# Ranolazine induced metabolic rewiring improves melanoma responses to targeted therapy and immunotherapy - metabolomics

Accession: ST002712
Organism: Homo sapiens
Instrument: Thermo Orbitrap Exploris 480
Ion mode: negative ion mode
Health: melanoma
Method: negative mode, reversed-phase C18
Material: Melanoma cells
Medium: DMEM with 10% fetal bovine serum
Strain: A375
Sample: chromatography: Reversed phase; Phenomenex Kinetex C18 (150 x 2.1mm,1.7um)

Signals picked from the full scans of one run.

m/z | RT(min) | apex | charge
177.092 | 2.00 | 3.9e5 | -
352.207 | 2.00 | 3.8e5 | -
306.202 | 2.00 | 2.5e5 | -
255.160 | 2.00 | 2.0e5 | -
813.549 | 2.00 | 1.5e5 | -
375.276 | 2.00 | 1.4e5 | -
424.273 | 2.00 | 1.2e5 | -
554.346 | 2.00 | 1.1e5 | -
329.288 | 2.00 | 1.1e5 | -
497.129 | 2.00 | 1.1e5 | -
215.165 | 2.00 | 7.1e5 | -
407.187 | 2.00 | 4.0e5 | -
104.288 | 2.01 | 7.0e5 | -
128.010 | 2.01 | 5.8e5 | -
917.468 | 2.01 | 5.3e5 | -
777.303 | 2.01 | 5.3e5 | -
143.108 | 2.01 | 3.5e5 | -
641.406 | 2.01 | 7.3e5 | -
89.024 | 2.01 | 7.2e5 | -
199.134 | 2.01 | 7.1e5 | -
729.386 | 2.01 | 5.3e5 | 1
443.196 | 2.01 | 4.8e5 | -
515.265 | 2.01 | 4.2e5 | -
425.122 | 2.01 | 3.8e5 | -
327.265 | 2.01 | 3.4e5 | -
751.404 | 2.02 | 6.5e5 | -
775.404 | 2.02 | 6.4e5 | 2
954.978 | 2.02 | 6.2e5 | -
353.216 | 2.02 | 5.1e5 | -
145.051 | 2.02 | 4.9e5 | -
285.171 | 2.02 | 3.7e5 | -
145.963 | 2.02 | 3.5e5 | -
447.167 | 2.02 | 3.2e5 | -
953.973 | 2.02 | 2.7e5 | -
929.974 | 2.02 | 7.2e5 | 2
383.175 | 2.02 | 7.1e5 | -
265.148 | 2.02 | 6.7e5 | -
114.934 | 2.02 | 6.5e5 | -
357.123 | 2.02 | 6.2e5 | -
471.264 | 2.02 | 5.5e5 | -
397.114 | 2.02 | 4.5e5 | -
444.142 | 2.02 | 4.0e5 | -
765.526 | 2.02 | 3.6e5 | -
351.221 | 2.03 | 5.9e5 | -
390.269 | 2.03 | 4.8e5 | -
889.581 | 2.03 | 3.3e5 | -
489.177 | 2.04 | 4.7e5 | -
222.121 | 2.04 | 3.2e5 | -
475.161 | 2.04 | 2.9e5 | -
421.148 | 2.04 | 5.8e5 | -
445.239 | 2.04 | 5.3e5 | -
838.559 | 2.04 | 4.5e5 | -
341.197 | 2.04 | 3.5e5 | -
129.056 | 2.04 | 3.2e5 | -
297.047 | 2.04 | 2.0e5 | -
387.202 | 2.04 | 1.0e5 | -
489.278 | 2.05 | 7.3e5 | 1
401.302 | 2.05 | 5.0e5 | 1
311.117 | 2.05 | 3.6e5 | -
371.138 | 2.05 | 3.5e5 | -
395.247 | 2.05 | 3.0e5 | -
115.040 | 2.05 | 2.8e5 | -
345.228 | 2.05 | 1.8e5 | -
166.051 | 2.05 | 1.5e5 | -
113.024 | 2.05 | 1.3e5 | -
329.197 | 2.05 | 1.1e5 | -
241.144 | 2.05 | 9.7e4 | -
504.060 | 2.05 | 1.7e5 | -
399.202 | 2.05 | 1.5e5 | -
917.980 | 2.05 | 1.4e5 | -
431.228 | 2.05 | 1.2e5 | -
287.186 | 2.05 | 1.1e5 | -
482.254 | 2.06 | 3.8e5 | -
211.127 | 2.06 | 1.8e5 | -
387.286 | 2.06 | 1.3e5 | -
445.296 | 2.06 | 1.3e5 | -
736.892 | 2.06 | 1.3e5 | -
772.511 | 2.06 | 1.1e5 | -
195.139 | 2.06 | 1.0e5 | -
230.184 | 2.06 | 9.1e4 | -
119.035 | 2.06 | 8.6e4 | -
146.966 | 2.06 | 2.8e5 | -
401.124 | 2.06 | 1.9e5 | -
439.273 | 2.06 | 1.8e5 | -
359.207 | 2.06 | 1.1e5 | -
468.238 | 2.06 | 9.9e4 | -
401.218 | 2.06 | 9.3e4 | -
387.239 | 2.06 | 8.2e4 | -
469.246 | 2.06 | 8.0e4 | -
317.197 | 2.06 | 6.4e4 | -
415.140 | 2.06 | 2.6e5 | -
291.160 | 2.06 | 2.3e5 | -
814.561 | 2.06 | 2.1e5 | -
361.223 | 2.06 | 2.0e5 | -
429.080 | 2.06 | 1.9e5 | -
296.187 | 2.06 | 1.7e5 | -
571.312 | 2.06 | 1.7e5 | -
956.501 | 2.06 | 1.2e5 | 2
315.218 | 2.06 | 1.2e5 | -
415.234 | 2.06 | 1.0e5 | -
